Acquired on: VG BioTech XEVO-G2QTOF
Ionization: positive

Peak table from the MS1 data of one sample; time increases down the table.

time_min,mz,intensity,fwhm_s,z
6.70,90.509,1.1e2,5,-
6.70,199.170,1.1e2,5,-
6.70,186.984,1.0e2,3,-
6.70,91.507,1.1e2,2,-
6.71,184.983,2.6e2,2,-
6.71,130.964,2.1e2,3,-
6.71,128.948,1.7e2,1,-
6.71,158.004,1.5e2,1,-
6.71,139.111,1.5e2,4,-
6.71,209.155,1.3e2,2,-
6.71,94.045,1.5e2,2,-
6.71,91.503,1.2e2,2,-
6.72,169.974,2.0e2,9,-
6.72,131.533,1.2e2,4,-
6.72,495.198,3.2e2,1,-
6.72,186.959,2.6e2,1,-
6.72,528.198,2.5e2,2,-
6.72,295.230,1.3e2,1,-
6.72,163.039,2.2e2,2,-
6.72,111.521,2.0e2,5,-
6.72,149.931,1.8e2,1,-
6.72,190.956,1.4e2,3,-
6.72,195.995,1.1e2,2,-
6.73,165.984,1.1e2,6,-
6.73,171.137,1.9e2,2,-
6.73,293.204,1.7e2,1,-
6.73,139.986,1.7e2,1,-
6.74,579.174,1.3e2,1,-
6.74,89.508,1.1e2,2,-
6.74,147.931,1.6e2,2,-
6.75,149.926,1.1e2,1,-
6.75,503.216,2.3e2,2,-
6.75,158.003,1.5e2,4,-
6.75,493.180,1.5e2,2,-
6.75,171.991,1.0e2,1,-
6.75,558.249,1.9e2,3,-
6.75,113.016,1.4e2,4,-
6.75,528.185,1.2e2,3,-
6.76,495.211,1.8e2,2,-
6.76,295.224,1.4e2,2,-
6.76,541.218,1.0e2,4,-
6.78,90.507,3.5e2,2,-
6.78,112.518,1.8e2,6,-
6.78,147.076,1.2e2,4,-
6.78,147.927,1.2e2,3,-
6.78,156.988,1.1e2,4,-
6.78,541.229,1.0e2,5,-
6.79,224.166,2.0e2,6,-
6.79,153.125,1.6e2,3,-
6.80,186.979,2.1e2,3,-
6.80,224.161,1.6e2,4,-
6.80,253.216,1.4e2,3,-
6.80,184.981,2.0e2,2,-
6.80,171.145,1.0e2,2,-
6.80,188.959,1.0e2,1,-
6.80,527.198,2.8e2,2,-
6.80,102.034,1.9e2,3,-
6.80,182.986,1.2e2,2,-
6.81,148.058,1.2e2,2,-
6.81,511.199,1.0e2,2,-
6.81,131.533,1.2e2,2,-
6.81,509.196,2.2e2,1,-
6.81,293.210,1.4e2,1,-
6.81,94.046,1.3e2,4,-
6.81,89.504,1.2e2,1,-
6.82,81.519,1.1e2,1,-
6.82,184.986,2.9e2,17,-
6.82,128.946,1.7e2,1,-
6.82,128.106,1.2e2,5,-
6.82,510.187,1.0e2,2,-
6.83,520.215,2.0e2,1,-
6.83,393.250,1.6e2,1,-
6.83,139.989,2.0e2,4,-
6.83,295.230,1.8e2,1,-
6.83,587.235,1.1e2,3,-
6.83,155.106,2.1e2,2,-
6.83,566.223,1.7e2,3,-
6.83,567.216,1.4e2,2,-
6.83,156.993,1.3e2,2,-
6.84,607.151,2.5e2,3,-
6.84,223.988,1.8e2,1,-
6.84,158.004,1.7e2,2,-
6.84,182.960,1.6e2,2,-
6.84,566.200,1.5e2,2,-
6.84,109.098,1.2e2,3,-
6.84,501.186,1.1e2,2,-
6.84,421.230,1.8e2,3,-
6.84,128.951,1.7e2,2,-
6.84,422.239,1.4e2,3,-
6.84,199.986,1.1e2,3,-
6.85,171.133,1.4e2,1,-
6.85,607.161,1.7e2,1,-
6.85,154.991,1.1e2,3,-
6.85,190.955,1.1e2,5,-
6.86,421.247,1.9e2,3,-
6.86,509.169,1.5e2,2,-
6.86,211.168,1.4e2,3,-
6.86,109.103,1.2e2,3,-
6.86,184.982,2.9e2,3,-
6.87,295.225,3.4e2,2,-
6.87,509.190,2.1e2,2,-
6.87,155.105,2.1e2,2,-
6.87,520.216,1.7e2,1,-
6.87,130.965,1.8e2,2,-
6.87,153.124,1.7e2,3,-
6.87,185.151,1.1e2,4,-
6.88,111.521,2.4e2,4,-
6.88,630.258,1.6e2,1,-
6.88,198.185,1.2e2,3,-
6.88,102.032,1.2e2,3,-
6.88,160.098,1.0e2,3,-
6.89,175.147,1.6e2,3,-
6.89,223.988,1.4e2,2,-
6.90,171.992,1.7e2,3,-
6.90,128.108,1.3e2,1,-
6.90,672.344,1.2e2,2,-
6.91,153.128,2.3e2,4,-
6.91,169.977,2.0e2,6,-
6.91,211.169,1.4e2,2,-
6.91,91.505,1.1e2,1,-
6.91,198.187,1.0e2,4,-
6.91,671.350,1.7e2,2,-
6.91,94.045,1.3e2,5,-
6.91,195.992,1.2e2,2,-
6.91,186.981,2.1e2,3,-
6.91,183.138,1.9e2,2,-
6.92,130.050,2.6e2,2,-
6.92,112.517,1.7e2,4,-
6.92,184.980,1.7e2,4,-
6.92,157.998,1.6e2,1,-
6.92,689.364,1.4e2,2,-
6.92,441.297,1.4e2,3,-
6.92,148.060,1.4e2,4,-
6.92,182.983,1.2e2,5,-
6.92,113.100,1.0e2,2,-
6.93,533.209,2.6e2,3,1
6.93,171.147,1.6e2,3,-
6.93,140.995,1.1e2,3,-
6.93,101.071,1.1e2,1,-
6.93,199.132,2.4e2,3,-
6.93,181.124,2.2e2,2,-
6.93,534.233,1.8e2,2,-
6.93,102.033,1.6e2,3,-
6.93,128.105,1.4e2,1,-
6.94,228.192,3.2e2,3,-
6.94,158.002,1.1e2,2,-
6.96,139.991,1.1e2,3,-
6.97,130.968,1.6e2,3,-
6.97,186.978,1.5e2,4,-
6.97,165.981,1.4e2,3,-
6.97,223.163,1.1e2,4,-
6.97,154.989,1.1e2,3,-
6.97,184.990,2.4e2,3,-
6.98,199.169,1.1e2,3,-
6.98,185.156,1.7e2,5,-
6.98,113.060,1.3e2,3,-
6.98,158.160,2.5e2,3,-
6.98,224.160,1.2e2,3,-
6.98,171.145,1.1e2,2,-
6.99,90.503,3.2e2,2,-
6.99,228.197,2.1e2,2,-
6.99,186.953,1.4e2,4,-
6.99,223.991,1.0e2,3,-
7.00,156.990,1.4e2,4,-
7.00,153.125,1.4e2,3,-
7.00,295.226,2.1e2,3,-
7.01,154.988,1.1e2,2,-
7.01,199.172,1.3e2,3,-
7.01,199.986,1.3e2,2,-
7.02,102.033,1.7e2,3,-
7.02,89.507,1.4e2,3,-
7.02,185.154,1.2e2,4,-
7.02,139.984,1.6e2,3,-
7.02,182.962,1.2e2,2,-
7.03,223.063,1.9e2,2,-
7.03,188.955,1.4e2,2,-
7.03,130.049,1.3e2,2,-
7.03,167.141,1.1e2,4,-
7.04,324.205,1.2e2,3,-
7.05,148.060,1.2e2,2,-
7.05,163.039,1.7e2,3,-
7.05,199.168,1.4e2,2,-
7.05,130.045,1.0e2,2,-
7.06,190.958,1.6e2,2,-
7.07,90.506,2.8e2,6,-
7.07,223.988,1.8e2,6,-
7.07,156.989,1.3e2,2,-
7.07,128.949,2.3e2,3,-
7.07,141.982,1.3e2,2,-
7.07,171.152,1.1e2,4,-
7.07,188.957,1.3e2,2,-
7.07,186.950,1.2e2,2,-
7.08,214.086,2.8e2,3,-
7.08,90.508,2.7e2,4,-
7.08,130.966,2.1e2,2,-
7.08,91.506,1.8e2,2,-
7.08,183.138,1.5e2,7,-
7.09,142.128,2.0e2,1,-
7.09,171.992,1.0e2,3,-
7.10,343.231,1.4e2,2,-
